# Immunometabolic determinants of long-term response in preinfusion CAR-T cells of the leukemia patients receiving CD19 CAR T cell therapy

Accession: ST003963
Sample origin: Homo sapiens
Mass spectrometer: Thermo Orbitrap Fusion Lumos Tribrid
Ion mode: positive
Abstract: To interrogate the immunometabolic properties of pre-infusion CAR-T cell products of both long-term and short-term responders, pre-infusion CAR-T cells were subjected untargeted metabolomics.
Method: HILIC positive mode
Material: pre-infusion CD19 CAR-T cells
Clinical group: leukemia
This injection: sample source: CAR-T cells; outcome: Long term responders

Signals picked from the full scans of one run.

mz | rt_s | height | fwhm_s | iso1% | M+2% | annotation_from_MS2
121.0841 | 357 | 1.6e7 | 2 | 8 | - |
74.0965 | 359 | 1.5e6 | 2 | - | - |
98.0712 | 360 | 1.4e6 | 2 | - | - |
136.0617 | 361 | 4.7e6 | 5 | - | - | Adenine, C5H5N5 [M+H]+
131.1178 | 361 | 1.6e6 | 29 | - | - |
119.0685 | 363 | 1.6e6 | 10 | 8 | - |
131.1178 | 363 | 1.4e6 | 4 | - | - |
167.0897 | 364 | 1.0e8 | 10 | 9 | - |
121.0841 | 364 | 4.3e7 | 7 | 8 | - |
104.0575 | 364 | 5.0e6 | 9 | 7 | - |
211.0535 | 365 | 3.4e6 | 10 | 8 | - |
167.1628 | 366 | 1.2e7 | 11 | 7 | - |
132.1018 | 366 | 1.6e6 | 7 | - | - |
121.0841 | 366 | 3.5e7 | 3 | - | - |
306.0811 | 366 | 4.0e6 | 11 | 8 | - | C10H13N5NaO5+
284.0990 | 366 | 2.1e6 | 14 | 10 | - | C10H14N5O5+
152.0567 | 367 | 1.7e6 | 14 | - | - | C5H6N5O+
74.0964 | 370 | 2.0e6 | 22 | - | - |
132.1019 | 370 | 1.5e6 | 8 | - | - |
113.1073 | 371 | 1.8e6 | 19 | - | - |
189.0049 | 377 | 2.0e6 | 4 | 4 | - |
333.0385 | 377 | 2.0e6 | 3 | 8 | - |
311.0567 | 377 | 1.7e6 | 3 | 9 | - |
355.0204 | 377 | 1.4e6 | 3 | 7 | - |
98.0712 | 378 | 1.0e7 | 2 | 4 | - | C4H8N3+
167.0229 | 379 | 5.5e6 | 6 | 4 | 1 |
131.1179 | 379 | 1.7e6 | 25 | - | - |
132.1018 | 380 | 1.5e6 | 8 | 7 | - |
197.0492 | 381 | 9.2e6 | 4 | - | - |
188.0918 | 381 | 5.6e6 | 12 | 9 | 1 | C8H14NO4+
371.1092 | 381 | 1.6e6 | 4 | - | - |
349.1273 | 381 | 1.6e6 | 3 | - | - |
122.0713 | 381 | 1.5e6 | 3 | 5 | - |
265.1118 | 381 | 5.6e6 | 3 | 12 | 4 | C12H17N4OS+
219.0312 | 381 | 2.2e6 | 6 | - | - |
104.9923 | 385 | 1.7e6 | 7 | 3 | - |
113.1072 | 389 | 1.5e6 | 8 | - | - |
316.9204 | 392 | 8.8e6 | 5 | 6 | 19 |
218.9433 | 392 | 5.4e6 | 6 | 5 | 14 |
156.0421 | 392 | 3.0e6 | 6 | 5 | 8 |
136.9401 | 393 | 7.2e7 | 4 | 2 | 16 |
112.8956 | 393 | 2.6e6 | 5 | - | - |
332.8944 | 393 | 8.6e7 | 4 | 7 | 29 |
234.9173 | 393 | 8.5e7 | 4 | 4 | 22 |
430.8713 | 393 | 1.7e7 | 4 | 8 | 34 |
528.8482 | 393 | 1.5e7 | 3 | 11 | 42 |
626.8252 | 393 | 8.2e6 | 2 | 14 | 49 |
414.8974 | 393 | 3.7e6 | 5 | 8 | 32 |
336.8904 | 393 | 2.6e6 | 4 | 7 | 4 |
512.8742 | 393 | 2.4e6 | 5 | 15 | 36 |
724.8017 | 393 | 2.1e6 | 2 | 15 | 51 |
308.8500 | 393 | 2.0e6 | 4 | 6 | 55 |
610.8511 | 393 | 1.3e6 | 4 | 15 | 54 |
74.0964 | 403 | 1.3e6 | 13 | - | - |
204.1229 | 404 | 2.8e6 | 7 | 9 | - | Acetylcarnitine, C9H17NO4 [M+H]+
80.1309 | 406 | 4.4e6 | 2 | - | - |
80.1310 | 408 | 7.9e6 | 3 | 5 | - |
170.1003 | 409 | 3.5e6 | 6 | 6 | - |
126.1365 | 410 | 3.4e7 | 5 | 6 | 1 |
80.1309 | 410 | 1.7e7 | 5 | 5 | - |
188.0918 | 412 | 3.0e6 | 17 | 7 | 1 | C8H14NO4+
113.1073 | 412 | 2.1e6 | 24 | - | - |
159.1128 | 412 | 1.5e6 | 21 | 8 | - |
116.0705 | 413 | 1.1e7 | 5 | 5 | - | C5H10NO2+
126.0220 | 413 | 2.9e6 | 3 | - | - |
131.1178 | 413 | 2.7e6 | 16 | 6 | - |
169.9858 | 414 | 2.6e6 | 3 | - | - |
160.0344 | 414 | 2.1e6 | 3 | - | - |
334.1066 | 415 | 2.0e6 | 3 | - | - |
333.9922 | 416 | 1.4e6 | 3 | - | - |
178.2823 | 416 | 1.8e6 | 2 | - | - |
178.2848 | 417 | 3.1e6 | 3 | - | - |
186.9954 | 418 | 2.9e8 | 8 | 4 | 1 |
104.9923 | 418 | 1.3e8 | 9 | 2 | - |
326.9571 | 418 | 1.5e6 | 7 | - | - |
268.9986 | 419 | 1.0e9 | 8 | 7 | 1 |
433.0047 | 419 | 4.2e8 | 7 | 11 | 2 |
515.0077 | 419 | 3.4e8 | 6 | 13 | 3 |
351.0016 | 419 | 3.1e8 | 8 | 9 | 2 |
597.0108 | 419 | 1.8e8 | 6 | 14 | 3 |
679.0135 | 419 | 1.0e8 | 5 | 18 | 5 |
761.0162 | 419 | 5.9e7 | 5 | 18 | 6 |
254.9829 | 419 | 5.1e6 | 9 | - | - |
720.0149 | 419 | 5.0e6 | 6 | 56 | - |
244.9541 | 419 | 4.6e6 | 9 | - | - |
418.9892 | 419 | 2.5e6 | 7 | - | - |
490.9633 | 419 | 2.3e6 | 5 | - | - |
408.9604 | 419 | 2.1e6 | 8 | - | - |
582.9952 | 419 | 1.7e6 | 6 | - | - |
572.9659 | 419 | 1.7e6 | 3 | - | - |
246.9511 | 419 | 1.5e6 | 7 | - | - |
500.9923 | 419 | 2.6e6 | 6 | - | - |
761.5179 | 419 | 2.5e6 | 6 | - | - |
75.4456 | 419 | 2.5e6 | 5 | - | - |
178.2851 | 420 | 5.1e6 | 2 | - | - |
638.0121 | 420 | 2.9e6 | 7 | - | - |
268.9765 | 420 | 2.2e6 | 8 | - | - |
187.0056 | 420 | 2.1e6 | 7 | - | - |
679.5153 | 420 | 1.8e6 | 5 | - | - |
336.9861 | 420 | 1.8e6 | 7 | - | - |
268.9850 | 421 | 5.4e6 | 8 | - | - |
350.9817 | 421 | 1.5e6 | 7 | - | - |
268.9717 | 421 | 1.4e6 | 9 | - | - |
178.2829 | 425 | 1.6e6 | 5 | - | - |
98.0712 | 425 | 1.2e7 | 2 | - | - | C4H8N3+
189.0048 | 428 | 2.0e6 | 3 | - | - |
98.0712 | 429 | 8.7e6 | 2 | - | - | C4H8N3+
167.0228 | 429 | 1.7e6 | 3 | - | - |
131.1178 | 430 | 1.7e6 | 12 | - | - |
447.0761 | 431 | 3.8e6 | 10 | 12 | 7 |
529.0789 | 431 | 1.8e6 | 10 | 16 | 8 |
131.1178 | 433 | 1.7e6 | 2 | - | - |
283.0699 | 434 | 2.0e7 | 8 | 8 | 4 |
365.0729 | 434 | 5.3e6 | 10 | - | - |
543.1504 | 434 | 1.8e6 | 7 | 18 | 10 |
197.0492 | 434 | 1.6e6 | 2 | - | - |
219.0312 | 434 | 1.4e6 | 3 | - | - |
98.0712 | 435 | 2.5e6 | 2 | - | - | C4H8N3+
131.1178 | 435 | 1.8e6 | 5 | - | - |
98.0712 | 438 | 2.7e6 | 2 | - | - | C4H8N3+
521.1685 | 440 | 2.0e6 | 5 | 18 | - |
131.1178 | 440 | 1.8e6 | 32 | - | - |
239.1061 | 441 | 6.1e7 | 7 | 8 | 4 |
297.1593 | 441 | 1.7e6 | 4 | 9 | 4 |
499.1866 | 442 | 4.4e6 | 5 | 19 | 7 |
477.2046 | 442 | 2.1e6 | 5 | 16 | 8 | C16H37N4O8S2+
98.0712 | 450 | 5.0e6 | 6 | - | - | C4H8N3+
162.1124 | 451 | 1.4e6 | 2 | - | - | C7H16NO3+
162.1124 | 457 | 2.5e6 | 7 | 8 | 2 | C7H16NO3+
98.0712 | 464 | 4.0e6 | 6 | - | - | C4H8N3+
365.1054 | 476 | 3.4e7 | 6 | 13 | 3 |
335.0949 | 483 | 7.1e6 | 14 | 13 | - | C11H20NaO10+
74.0964 | 485 | 2.0e6 | 19 | - | - |
258.1101 | 492 | 1.4e7 | 8 | 9 | 1 |
280.0921 | 492 | 8.4e6 | 7 | 8 | 1 | C8H20NO6P [M+Na]+
202.2165 | 493 | 2.2e6 | 97 | - | - | C12H28NO+
147.0765 | 493 | 1.0e7 | 6 | 5 | 1 | Glutamine, C5H10N2O3 [M+H]+
130.0499 | 493 | 6.6e6 | 6 | 5 | - |
133.0607 | 503 | 1.3e6 | 2 | 6 | - |
216.0631 | 505 | 2.8e6 | 7 | 5 | - |
238.0452 | 505 | 2.7e6 | 7 | 5 | - |
365.1054 | 506 | 2.0e6 | 6 | 12 | 2 |
348.0704 | 514 | 2.4e7 | 6 | 11 | 2 |
370.0522 | 514 | 6.2e6 | 6 | 11 | 2 | adenosine 5'-monophosphate, C10H14N5O7P [M+Na]+
392.0343 | 514 | 1.4e6 | 7 | - | - |
247.0939 | 516 | 2.3e6 | 10 | 11 | - | C10H11N6O2+
325.0433 | 519 | 2.5e6 | 5 | 10 | - |
347.0251 | 519 | 1.5e6 | 5 | 12 | - |
148.0606 | 525 | 5.5e7 | 3 | 6 | 1 | glutamic acid, C5H9NO4 [M+H]+
371.0363 | 525 | 1.8e6 | 4 | 10 | - | Inosine-5'-monophosphate, C10H13N4O8P [M+Na]+
130.0499 | 525 | 1.1e7 | 5 | 5 | - |
84.0444 | 525 | 6.3e6 | 3 | 4 | - | C4H6NO+
349.0544 | 525 | 2.5e6 | 5 | 10 | 3 |
102.0549 | 525 | 2.1e6 | 4 | 4 | - |
137.0457 | 525 | 1.4e6 | 5 | 5 | - | C5H5N4O+
84.0444 | 526 | 4.2e6 | 2 | 6 | - | C4H6NO+
308.0913 | 528 | 5.1e6 | 6 | 9 | 4 |
302.9464 | 528 | 1.6e6 | 12 | - | - |
416.8606 | 530 | 3.7e6 | 6 | 5 | 2 |
336.8943 | 530 | 1.6e6 | 6 | 5 | - |
438.8424 | 530 | 1.5e6 | 7 | 5 | - |
280.9642 | 531 | 3.8e6 | 8 | 5 | 3 |
324.0593 | 537 | 5.3e6 | 5 | 10 | 2 |
112.0505 | 537 | 1.4e6 | 6 | 4 | - |
346.0411 | 538 | 1.3e6 | 5 | 11 | - |
386.0472 | 540 | 1.8e6 | 4 | 10 | - |
364.0654 | 540 | 8.0e6 | 5 | 10 | 2 |
85.0283 | 543 | 1.3e6 | 2 | - | - |
183.0530 | 544 | 4.7e6 | 11 | 4 | - |
376.1452 | 545 | 2.5e7 | 5 | 13 | 3 | Lactobionic acid, C12H22O12 [M+NH4]+
359.1186 | 545 | 2.4e7 | 5 | 14 | 3 | Lactobionic acid, C12H22O12 [M+H]+
179.0551 | 545 | 1.2e7 | 5 | 6 | 1 |
197.0656 | 545 | 4.9e6 | 5 | 7 | - |
125.0233 | 545 | 3.0e6 | 5 | 6 | - | C6H5O3+
97.0283 | 545 | 2.2e6 | 4 | 5 | - |
330.1397 | 545 | 1.7e6 | 5 | 12 | - |
739.2108 | 545 | 1.3e6 | 5 | 27 | 9 |
381.1004 | 545 | 5.8e7 | 6 | 13 | 3 |
560.0787 | 545 | 6.5e6 | 5 | 17 | 4 | C15H24N5O14P2+
133.0495 | 545 | 6.5e6 | 5 | 5 | - |
115.0389 | 545 | 3.7e6 | 5 | 6 | - |
500.1376 | 546 | 5.3e6 | 5 | 18 | 4 |
175.1190 | 548 | 9.0e6 | 6 | 7 | - | Arginine, C6H14N4O2 [M+H]+
142.0264 | 549 | 3.5e6 | 15 | 2 | - |
131.1178 | 550 | 1.4e6 | 11 | - | - |
608.0889 | 550 | 2.1e6 | 4 | 19 | 5 |
147.1129 | 551 | 1.3e6 | 6 | 7 | - |
447.0677 | 551 | 2.1e6 | 4 | 11 | - |
324.0593 | 551 | 1.8e6 | 5 | 9 | - |
277.1031 | 557 | 2.1e6 | 3 | 11 | - | .gamma.-Glutamyl-L-glutamic Acid, C10H16N2O7 [M+H]+
405.0095 | 559 | 3.2e6 | 4 | 10 | 3 |
184.0734 | 561 | 3.2e7 | 20 | - | - | C5H15NO4P+
262.0507 | 561 | 1.7e6 | 21 | - | - |
185.0767 | 563 | 1.7e6 | 19 | - | - |
142.0349 | 582 | 2.2e6 | 2 | - | - |
165.0509 | 587 | 1.3e7 | 20 | 11 | 15 |
199.0012 | 587 | 3.2e6 | 140 | - | - |
142.0349 | 587 | 4.1e6 | 19 | 3 | 13 |
124.0243 | 587 | 2.5e6 | 19 | 12 | 15 |
222.0013 | 587 | 2.4e6 | 21 | 12 | 14 |
